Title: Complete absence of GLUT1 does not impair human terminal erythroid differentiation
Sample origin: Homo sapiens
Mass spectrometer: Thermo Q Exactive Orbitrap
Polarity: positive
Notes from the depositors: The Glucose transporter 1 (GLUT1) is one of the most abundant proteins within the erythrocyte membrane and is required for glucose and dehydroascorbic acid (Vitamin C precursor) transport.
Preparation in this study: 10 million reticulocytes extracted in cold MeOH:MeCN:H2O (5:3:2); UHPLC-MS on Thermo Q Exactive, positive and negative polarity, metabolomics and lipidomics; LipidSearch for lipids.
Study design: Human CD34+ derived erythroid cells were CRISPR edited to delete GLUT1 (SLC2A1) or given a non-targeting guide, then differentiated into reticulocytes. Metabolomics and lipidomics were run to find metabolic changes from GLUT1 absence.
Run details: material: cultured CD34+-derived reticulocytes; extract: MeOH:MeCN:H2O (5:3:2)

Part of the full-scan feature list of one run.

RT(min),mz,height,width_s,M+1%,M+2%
0.87,243.160,1.3e4,4,-,-
0.87,97.040,1.2e4,3,-,-
0.88,582.157,2.1e5,11,21,-
0.88,361.036,1.7e5,8,-,-
0.88,388.115,1.3e5,7,11,-
0.88,362.029,7.6e4,12,-,-
0.88,598.131,7.4e4,9,-,-
0.88,404.089,5.0e4,7,-,-
0.88,73.029,4.7e4,9,-,-
0.88,368.138,3.3e4,6,-,-
0.88,367.044,2.2e4,8,-,-
0.88,373.097,1.9e4,51,-,-
0.88,364.117,1.9e4,8,-,-
0.88,238.130,1.8e4,7,-,-
0.88,702.213,1.7e4,3,-,-
0.88,93.602,1.6e4,5,-,-
0.88,399.347,1.5e4,48,-,-
0.88,156.029,3.1e4,12,-,-
0.88,325.084,2.5e4,12,-,-
0.88,703.083,2.3e4,8,-,-
0.88,213.059,2.1e4,12,-,-
0.88,276.529,1.7e4,8,-,-
0.88,115.039,1.4e4,3,-,-
0.89,453.171,2.1e4,7,-,-
0.89,697.064,1.8e4,8,-,-
0.89,184.061,1.6e4,9,-,-
0.89,122.060,1.5e4,20,-,-
0.90,687.110,3.9e4,5,-,-
0.90,222.039,3.4e4,12,-,-
0.90,237.091,3.0e4,5,-,-
0.90,377.996,1.9e4,11,-,-
0.90,568.023,1.8e4,10,-,-
0.90,687.202,1.4e4,2,-,-
0.90,258.061,2.9e5,11,11,-
0.90,194.045,2.3e5,14,11,-
0.90,212.055,1.8e5,13,-,-
0.90,166.050,5.6e4,10,-,-
0.90,660.172,5.4e4,8,-,-
0.90,279.159,5.2e4,77,-,-
0.90,411.972,4.5e4,13,-,-
